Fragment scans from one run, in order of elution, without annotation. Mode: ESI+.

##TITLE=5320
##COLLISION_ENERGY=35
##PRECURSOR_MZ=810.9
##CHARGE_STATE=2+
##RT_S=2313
Product m/z;int
736.7;1000
680.1;578
1164.6;213
722.8;185
737.5;183
666.1;182
788.2;154
1165.6;148
681.1;94
793.2;90
1221.7;79
1065.5;74
1222.7;62
789.2;57
1166.7;55
727.8;47
1066.5;38
994.5;35
794.3;34
667.0;33
538.4;26
764.4;26
421.3;24
738.4;23
308.3;21
1223.6;20
728.5;19
456.3;19
671.4;19
995.6;19
667.6;16
439.3;15
1136.5;15
1137.6;14
780.5;13
779.6;13
$$$$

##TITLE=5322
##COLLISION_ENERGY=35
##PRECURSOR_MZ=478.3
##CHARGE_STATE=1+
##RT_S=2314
Product m/z;int
337.3;1000
460.3;961
338.3;186
461.3;169
263.2;53
417.2;49
306.3;24
418.3;12
155.1;12
245.4;11
$$$$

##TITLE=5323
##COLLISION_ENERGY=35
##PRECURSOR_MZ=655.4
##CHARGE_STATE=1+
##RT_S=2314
Product m/z;int
331.1;1000
313.4;952
492.5;230
518.5;206
546.7;184
607.4;145
610.2;137
609.2;136
619.2;108
277.4;108
396.3;97
431.0;95
523.2;89
353.3;86
445.3;85
390.1;75
637.5;75
358.3;73
623.7;73
623.0;72
513.7;72
606.3;63
298.4;63
481.1;59
580.9;56
288.2;55
625.3;53
321.6;52
333.2;51
414.3;51
636.4;42
532.3;40
421.4;36
395.0;34
555.3;26
608.2;22
$$$$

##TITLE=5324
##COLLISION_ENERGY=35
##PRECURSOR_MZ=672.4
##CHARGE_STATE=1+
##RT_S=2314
Product m/z;int
331.2;1000
313.3;426
492.9;192
492.2;146
637.2;57
475.2;38
573.5;12
$$$$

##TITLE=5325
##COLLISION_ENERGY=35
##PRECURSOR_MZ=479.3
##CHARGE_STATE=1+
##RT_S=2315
Product m/z;int
460.3;1000
337.4;756
461.3;237
338.4;199
263.3;45
417.2;32
306.4;21
462.3;18
264.3;13
339.4;11
418.2;11
$$$$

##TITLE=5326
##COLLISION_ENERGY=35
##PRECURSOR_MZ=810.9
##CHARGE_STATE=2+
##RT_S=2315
Product m/z;int
736.7;1000
679.9;367
680.6;353
1164.6;241
722.6;191
666.1;187
737.5;151
1165.6;146
1065.5;126
788.1;102
793.0;96
1221.6;82
1222.5;81
723.6;78
789.0;73
727.7;64
794.0;54
667.0;50
738.3;40
994.6;39
728.5;39
308.3;32
1166.7;32
681.7;31
1066.6;30
439.2;29
671.5;28
1067.6;27
1223.7;25
995.5;22
538.1;20
456.2;19
1037.6;18
626.4;16
555.3;15
509.4;15
$$$$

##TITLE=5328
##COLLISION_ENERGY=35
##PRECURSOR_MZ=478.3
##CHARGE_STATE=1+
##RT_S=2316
Product m/z;int
460.2;1000
337.3;914
338.4;170
461.2;154
417.2;46
263.2;39
245.3;24
306.5;17
305.5;10
$$$$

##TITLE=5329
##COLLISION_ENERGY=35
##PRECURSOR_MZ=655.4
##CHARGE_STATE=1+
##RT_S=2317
Product m/z;int
331.2;1000
313.3;770
608.2;285
637.4;178
635.4;177
595.7;153
373.6;148
317.4;141
235.4;133
609.6;119
492.6;107
611.3;107
396.3;104
525.6;93
636.5;92
341.2;77
261.3;75
298.3;75
337.3;68
475.2;62
449.2;61
267.1;42
376.6;32
442.1;32
225.4;27
200.1;23
$$$$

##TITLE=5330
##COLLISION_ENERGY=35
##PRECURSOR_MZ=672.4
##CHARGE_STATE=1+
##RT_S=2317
Product m/z;int
331.1;1000
313.4;382
492.8;336
637.3;113
491.5;53
635.6;26
475.2;21
574.4;15
655.5;13
654.7;12
559.5;12
324.7;10
$$$$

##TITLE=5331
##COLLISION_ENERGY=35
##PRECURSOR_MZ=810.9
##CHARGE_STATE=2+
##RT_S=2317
Product m/z;int
736.7;1000
679.9;406
680.6;390
737.6;181
1164.6;152
666.1;146
788.1;138
1165.6;136
1065.5;115
722.4;97
793.3;96
1221.6;93
723.2;83
1222.6;54
728.1;54
1066.6;44
794.0;42
1166.8;40
308.3;38
994.6;33
789.1;30
995.6;29
667.0;28
780.5;25
727.4;24
1223.6;24
538.3;23
456.3;23
439.2;23
671.4;21
794.9;20
1067.6;19
1137.7;19
681.5;19
658.0;17
626.2;15
$$$$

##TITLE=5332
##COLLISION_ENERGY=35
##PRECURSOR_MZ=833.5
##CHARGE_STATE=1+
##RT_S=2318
Product m/z;int
573.6;1000
317.2;123
815.4;72
810.7;61
577.2;50
695.9;36
599.0;29
537.0;28
574.6;27
717.6;24
654.6;20
707.4;20
759.1;19
313.3;18
454.5;16
833.8;16
682.5;16
741.5;15
716.8;14
813.4;13
794.0;13
796.3;13
395.0;10
$$$$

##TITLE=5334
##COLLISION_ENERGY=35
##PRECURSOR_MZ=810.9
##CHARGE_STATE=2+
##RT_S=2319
Product m/z;int
736.6;1000
679.9;384
680.6;304
737.5;222
1164.6;213
666.2;195
788.1;174
722.7;164
1165.6;132
1221.6;114
1065.6;93
793.3;91
1222.7;64
727.8;60
723.6;46
736.0;44
308.2;43
994.6;42
789.0;38
1066.5;33
1223.8;32
667.1;28
728.6;28
681.6;24
1166.6;22
1067.5;20
779.9;19
738.7;17
407.4;17
995.6;17
538.4;16
794.1;16
1136.8;16
421.4;16
439.2;15
1167.7;14
$$$$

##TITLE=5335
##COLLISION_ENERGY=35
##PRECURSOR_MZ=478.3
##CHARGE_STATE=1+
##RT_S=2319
Product m/z;int
337.4;1000
460.3;713
338.4;166
461.3;163
263.3;50
155.1;17
417.4;15
341.4;15
245.3;13
416.7;13
321.1;13
306.3;13
447.1;11
443.2;11
$$$$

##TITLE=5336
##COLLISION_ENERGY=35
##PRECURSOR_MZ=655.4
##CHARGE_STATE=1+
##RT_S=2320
Product m/z;int
331.4;1000
608.6;486
637.5;405
623.1;334
313.2;252
618.9;244
413.5;180
636.4;169
547.6;168
475.4;164
335.1;152
518.6;117
609.3;115
375.5;106
293.4;100
394.2;97
354.7;96
626.7;94
474.3;91
309.4;89
493.2;85
540.6;83
389.2;77
442.4;76
388.2;64
443.5;57
381.5;52
430.2;51
566.6;41
638.3;34
239.1;29
409.5;25
$$$$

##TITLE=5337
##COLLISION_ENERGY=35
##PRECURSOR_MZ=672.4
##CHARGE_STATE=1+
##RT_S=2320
Product m/z;int
331.2;1000
313.4;502
493.0;219
492.2;105
637.4;75
573.5;56
475.3;56
654.4;37
559.3;25
574.4;23
269.5;20
635.1;20
464.4;16
325.4;16
192.3;13
429.1;13
560.6;12
593.5;11
369.5;11
575.8;11
$$$$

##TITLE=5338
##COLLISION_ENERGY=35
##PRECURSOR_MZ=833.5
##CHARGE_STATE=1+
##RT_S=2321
Product m/z;int
573.4;1000
317.3;81
313.4;61
809.6;60
816.4;52
780.3;48
752.6;46
554.5;42
583.4;41
815.3;39
803.1;39
695.9;35
261.1;34
814.4;33
574.2;31
333.5;30
493.2;27
795.8;24
817.4;20
802.3;20
349.2;20
808.5;18
797.3;18
570.4;17
714.4;16
743.9;16
811.2;13
652.4;13
810.5;13
680.6;11
$$$$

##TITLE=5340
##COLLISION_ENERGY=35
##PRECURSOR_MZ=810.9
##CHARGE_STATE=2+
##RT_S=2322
Product m/z;int
737.1;1000
736.4;902
679.9;670
680.5;609
666.1;385
1164.6;373
788.2;352
722.7;315
1221.6;227
1165.6;223
1065.5;159
793.3;122
738.2;112
789.0;112
1222.6;100
994.4;99
1066.7;91
728.1;77
667.0;77
794.0;68
1166.6;62
681.4;60
538.3;58
1223.5;55
439.4;47
995.5;46
723.8;44
1359.8;36
626.5;35
1136.5;35
727.3;34
456.3;32
308.3;29
566.6;29
795.4;28
611.5;27
$$$$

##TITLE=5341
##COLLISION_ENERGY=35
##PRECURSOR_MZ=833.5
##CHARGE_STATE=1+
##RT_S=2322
Product m/z;int
573.6;1000
317.4;84
553.6;40
537.5;29
335.5;26
323.2;25
684.8;24
804.0;23
299.5;23
716.5;20
518.4;17
759.8;17
746.5;16
574.5;16
295.4;15
243.2;15
689.0;14
676.4;14
675.2;14
781.3;13
632.3;13
561.5;12
807.2;12
783.4;11
551.3;11
809.4;11
566.4;11
517.7;10
819.1;10
$$$$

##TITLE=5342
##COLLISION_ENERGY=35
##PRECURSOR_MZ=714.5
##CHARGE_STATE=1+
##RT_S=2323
Product m/z;int
696.4;1000
573.5;865
574.5;321
534.5;147
601.6;93
600.5;45
697.4;35
552.2;28
602.7;26
516.3;23
$$$$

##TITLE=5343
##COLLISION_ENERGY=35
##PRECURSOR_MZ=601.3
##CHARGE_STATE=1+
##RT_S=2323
Product m/z;int
583.3;1000
582.4;198
565.3;193
221.1;190
489.3;137
341.6;115
479.3;88
299.4;78
324.4;68
507.6;66
292.3;64
509.8;63
350.4;61
234.0;59
453.4;57
409.5;48
520.4;48
351.4;46
387.1;46
545.3;45
526.6;43
334.3;40
491.7;40
574.5;39
313.2;39
353.3;39
317.3;37
206.8;36
417.5;35
202.6;32
295.1;31
554.2;31
287.6;28
392.3;27
377.4;27
441.1;27
$$$$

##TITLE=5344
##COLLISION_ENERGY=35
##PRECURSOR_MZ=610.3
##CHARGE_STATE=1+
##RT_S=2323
Product m/z;int
448.2;1000
397.3;951
577.4;219
449.2;212
398.3;207
195.2;152
365.2;147
368.3;132
436.2;128
578.4;102
396.5;85
236.2;69
592.4;43
366.4;39
450.3;32
224.3;32
336.5;31
437.2;30
192.1;29
399.4;28
434.3;27
174.1;25
395.2;22
196.2;19
591.4;19
404.3;17
367.4;17
237.3;16
380.3;16
579.3;16
288.3;16
348.4;15
593.3;15
354.3;15
369.2;15
337.4;14
$$$$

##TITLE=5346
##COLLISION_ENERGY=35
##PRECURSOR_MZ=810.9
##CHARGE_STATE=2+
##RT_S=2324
Product m/z;int
736.6;1000
680.5;331
679.8;322
666.1;189
1164.5;189
722.7;188
788.1;181
737.4;139
1165.6;109
1221.6;67
1065.5;66
1222.6;66
738.1;56
794.2;53
793.2;51
666.8;49
723.5;43
727.5;40
1066.5;35
789.2;33
994.5;33
1166.6;31
681.5;30
728.5;27
1223.6;26
308.2;26
995.6;22
795.5;20
626.6;18
670.9;18
538.3;17
396.3;16
682.5;16
691.6;16
714.0;16
456.3;15
$$$$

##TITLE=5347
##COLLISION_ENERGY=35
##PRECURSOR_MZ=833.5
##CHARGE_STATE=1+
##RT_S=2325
Product m/z;int
573.6;1000
317.4;139
313.4;47
574.7;41
816.6;38
671.4;35
810.2;31
815.4;31
737.2;29
483.8;27
808.4;24
755.6;21
793.4;21
764.7;20
455.5;19
333.7;18
607.9;18
738.6;17
314.7;14
577.5;14
381.0;13
559.1;12
406.4;12
473.5;12
478.4;11
729.2;11
335.4;11
813.4;10
526.7;10
$$$$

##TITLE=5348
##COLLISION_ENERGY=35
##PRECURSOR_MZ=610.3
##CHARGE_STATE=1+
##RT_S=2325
Product m/z;int
397.2;1000
448.2;924
398.3;246
577.4;227
449.4;213
195.2;129
436.3;121
365.3;120
368.3;101
236.2;83
578.4;72
366.4;49
450.3;39
395.3;35
224.2;26
174.1;25
434.1;23
380.3;20
592.4;20
348.3;20
437.3;18
413.3;17
191.9;16
591.3;15
214.3;14
399.4;14
369.4;12
363.2;12
593.5;11
353.3;11
579.4;11
435.2;11
336.4;10
$$$$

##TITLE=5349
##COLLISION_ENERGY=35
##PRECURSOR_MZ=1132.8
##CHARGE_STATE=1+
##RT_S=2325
Product m/z;int
1101.5;1000
1043.4;79
1102.8;48
892.5;22
1083.6;21
665.5;18
810.7;15
$$$$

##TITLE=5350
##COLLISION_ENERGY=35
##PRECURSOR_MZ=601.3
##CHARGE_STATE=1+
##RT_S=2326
Product m/z;int
583.2;1000
565.2;252
273.3;122
509.3;118
299.4;110
341.3;107
584.0;93
207.3;92
374.9;87
521.4;85
183.4;76
581.3;65
508.3;62
392.0;61
533.0;59
259.4;53
345.4;53
197.1;53
507.5;52
312.5;51
391.2;49
180.8;47
240.8;47
209.2;46
243.5;46
440.5;45
285.3;44
221.2;42
265.3;42
275.5;41
311.3;41
375.6;41
222.0;41
409.4;41
569.4;39
171.2;38
$$$$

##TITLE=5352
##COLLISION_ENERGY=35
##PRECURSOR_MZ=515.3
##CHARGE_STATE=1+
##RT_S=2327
Product m/z;int
497.3;1000
353.3;881
479.3;350
419.4;212
261.3;190
437.3;184
371.2;167
335.5;116
243.3;108
443.6;95
354.2;93
498.9;82
395.4;78
405.2;76
461.2;71
423.2;57
351.2;55
339.0;54
297.2;44
187.2;29
435.7;29
205.2;27
415.4;25
438.5;24
244.5;24
263.4;23
369.1;22
420.1;22
238.0;21
357.2;21
337.4;21
163.4;20
303.3;19
452.4;19
262.3;18
175.4;16
$$$$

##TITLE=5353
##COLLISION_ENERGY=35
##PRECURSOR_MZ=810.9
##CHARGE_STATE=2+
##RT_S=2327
Product m/z;int
736.6;1000
680.1;538
722.7;213
1164.6;204
666.1;180
737.6;173
681.0;124
788.0;108
788.7;108
1165.6;107
1221.6;85
1066.5;62
1065.6;61
793.6;61
727.6;58
994.5;53
1222.6;52
1166.7;43
723.5;34
308.3;27
667.0;26
421.3;25
995.5;22
538.4;21
1223.6;19
724.1;19
682.2;19
792.9;19
1224.7;18
671.2;17
657.7;17
780.7;16
439.2;15
364.3;15
728.7;15
713.8;14
$$$$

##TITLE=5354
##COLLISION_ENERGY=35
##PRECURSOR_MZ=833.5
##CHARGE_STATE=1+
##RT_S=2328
Product m/z;int
573.6;1000
802.6;132
313.4;73
810.6;71
745.4;43
574.8;43
335.4;34
375.9;28
703.3;28
316.6;27
419.5;27
795.8;27
591.4;26
415.4;24
411.4;23
633.6;23
752.5;22
588.6;18
707.6;16
779.2;15
656.6;14
815.1;14
716.6;13
299.2;13
647.5;12
696.1;12
772.4;12
333.5;11
628.5;11
610.5;10
$$$$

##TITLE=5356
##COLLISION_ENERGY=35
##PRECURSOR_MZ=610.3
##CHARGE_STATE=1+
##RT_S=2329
Product m/z;int
397.2;1000
448.3;892
577.4;234
398.3;232
449.3;213
195.2;148
365.3;118
368.3;105
436.2;97
578.4;87
236.2;64
366.3;51
434.3;33
196.3;32
395.5;31
399.4;28
450.4;28
592.3;26
437.3;25
381.2;24
174.0;24
348.3;23
404.3;22
369.4;20
593.4;20
435.6;20
242.2;20
380.4;19
579.4;19
367.5;17
413.4;17
591.3;16
334.3;16
337.2;15
560.5;12
288.2;12
$$$$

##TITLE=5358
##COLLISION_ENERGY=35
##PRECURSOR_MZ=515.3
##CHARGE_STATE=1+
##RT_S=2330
Product m/z;int
497.4;1000
353.4;808
461.4;222
437.3;194
261.2;193
371.2;173
479.4;165
443.4;130
419.4;124
243.2;70
377.5;58
494.9;43
378.7;43
345.2;42
372.2;41
498.7;39
478.6;38
457.3;37
354.2;32
317.2;31
495.6;30
227.5;30
321.4;27
411.3;26
335.4;26
405.4;25
423.4;25
473.4;22
277.4;22
351.4;22
387.3;21
255.3;20
431.2;20
183.1;19
449.6;19
229.3;19
$$$$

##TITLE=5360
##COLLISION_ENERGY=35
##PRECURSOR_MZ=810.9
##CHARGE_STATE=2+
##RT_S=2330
Product m/z;int
736.7;1000
680.6;346
679.8;329
1164.7;207
788.2;180
737.5;170
722.7;155
666.1;147
793.3;147
1165.6;108
1221.6;96
1065.5;90
1222.6;67
994.4;51
681.5;47
728.2;45
789.1;45
1066.6;45
738.2;44
666.9;39
723.5;39
1166.7;35
308.2;35
794.0;34
671.2;33
538.4;25
727.4;25
456.3;23
555.3;22
995.4;21
780.3;19
421.4;18
683.6;16
439.3;15
1224.3;15
626.5;14
$$$$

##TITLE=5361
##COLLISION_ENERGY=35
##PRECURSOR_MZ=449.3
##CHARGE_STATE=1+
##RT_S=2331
Product m/z;int
337.3;1000
431.1;354
169.0;91
338.4;63
245.4;48
263.2;41
187.1;24
$$$$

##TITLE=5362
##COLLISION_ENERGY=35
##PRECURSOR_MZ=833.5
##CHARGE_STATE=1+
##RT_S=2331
Product m/z;int
573.4;1000
816.4;80
317.3;76
809.7;61
802.4;59
574.2;49
758.3;40
313.6;39
759.3;36
814.5;34
695.9;33
745.0;27
815.4;25
355.3;25
703.4;23
811.1;23
695.1;21
778.2;21
746.0;20
574.9;20
261.2;19
555.4;17
577.2;16
673.2;15
722.6;15
473.6;15
310.1;14
472.3;11
333.4;11
634.5;11
795.8;11
813.7;11
553.5;11
243.1;10
423.6;10
510.1;10
$$$$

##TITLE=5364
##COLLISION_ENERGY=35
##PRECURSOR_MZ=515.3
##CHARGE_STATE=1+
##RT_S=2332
Product m/z;int
497.3;1000
353.4;708
419.5;186
461.3;146
261.3;138
405.2;120
479.1;118
371.4;116
335.4;109
498.2;94
263.2;63
443.2;59
437.1;58
369.5;57
395.3;47
269.3;45
285.2;38
449.3;38
423.1;36
339.4;33
372.1;33
243.4;31
219.1;30
347.4;28
433.5;27
195.0;26
483.3;25
333.3;25
385.2;25
377.5;23
382.3;23
249.3;23
462.4;19
173.2;18
293.3;17
179.1;17
$$$$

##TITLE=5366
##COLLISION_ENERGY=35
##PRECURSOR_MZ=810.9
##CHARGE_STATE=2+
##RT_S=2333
Product m/z;int
736.7;1000
680.1;717
1164.6;210
737.6;201
722.7;139
681.1;136
1165.6;130
666.6;104
788.0;101
1221.6;98
665.9;94
1065.6;86
1222.6;80
793.3;79
788.9;70
727.8;62
1066.6;55
728.5;49
994.5;45
735.8;41
794.2;38
1166.7;37
1223.7;28
308.2;28
456.2;26
439.3;23
723.5;22
538.3;22
672.1;22
995.6;20
1359.9;17
407.4;15
1067.5;14
611.8;14
609.2;14
724.2;13
$$$$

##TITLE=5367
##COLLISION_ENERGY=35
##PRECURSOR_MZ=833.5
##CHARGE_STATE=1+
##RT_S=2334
Product m/z;int
573.5;1000
317.4;66
815.4;66
811.1;48
681.9;44
802.8;37
811.8;37
335.4;31
472.5;27
376.4;26
784.8;24
753.0;23
813.5;22
313.2;17
695.8;16
239.4;16
293.6;15
275.3;14
795.4;13
251.2;12
468.0;11
699.5;11
333.5;11
520.4;10
635.5;10
609.3;10
$$$$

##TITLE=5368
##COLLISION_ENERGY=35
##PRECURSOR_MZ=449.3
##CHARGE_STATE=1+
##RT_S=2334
Product m/z;int
337.3;1000
431.1;334
169.1;74
245.3;47
263.3;43
338.4;36
187.2;28
$$$$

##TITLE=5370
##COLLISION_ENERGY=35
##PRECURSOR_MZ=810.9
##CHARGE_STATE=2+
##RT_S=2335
Product m/z;int
736.6;1000
680.2;585
737.7;208
722.6;201
1164.6;179
666.2;162
788.2;159
681.1;150
1165.6;104
1221.7;90
1065.5;88
793.6;88
1066.5;69
1222.6;63
994.5;46
667.1;42
1166.7;42
728.2;35
792.8;31
1223.6;31
723.5;29
439.2;28
727.6;27
308.3;26
538.3;26
780.4;24
1358.8;24
789.4;20
1067.6;19
1037.5;19
764.2;17
995.6;17
671.4;14
396.2;13
966.5;13
411.3;12
$$$$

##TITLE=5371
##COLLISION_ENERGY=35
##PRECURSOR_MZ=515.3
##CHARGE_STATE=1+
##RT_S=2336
Product m/z;int
497.4;1000
353.4;811
371.2;276
479.4;237
496.0;190
335.3;189
405.2;168
461.4;159
419.5;158
498.3;128
261.3;127
364.9;124
478.5;98
354.4;82
395.4;78
297.0;65
262.4;62
437.3;61
423.3;60
389.3;60
463.0;57
443.2;46
375.0;43
324.5;43
359.3;36
363.0;33
413.3;28
211.3;27
449.2;26
293.3;26
205.3;25
417.4;24
179.3;22
201.1;21
271.0;20
279.4;20
$$$$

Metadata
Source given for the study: Solanum melongena
Instrument: LTQ-FT (Thermo Fisher Scientific)
This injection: organism: Solanum melongena; cultivar: Senryounigou; tissue: peel of fruit
Data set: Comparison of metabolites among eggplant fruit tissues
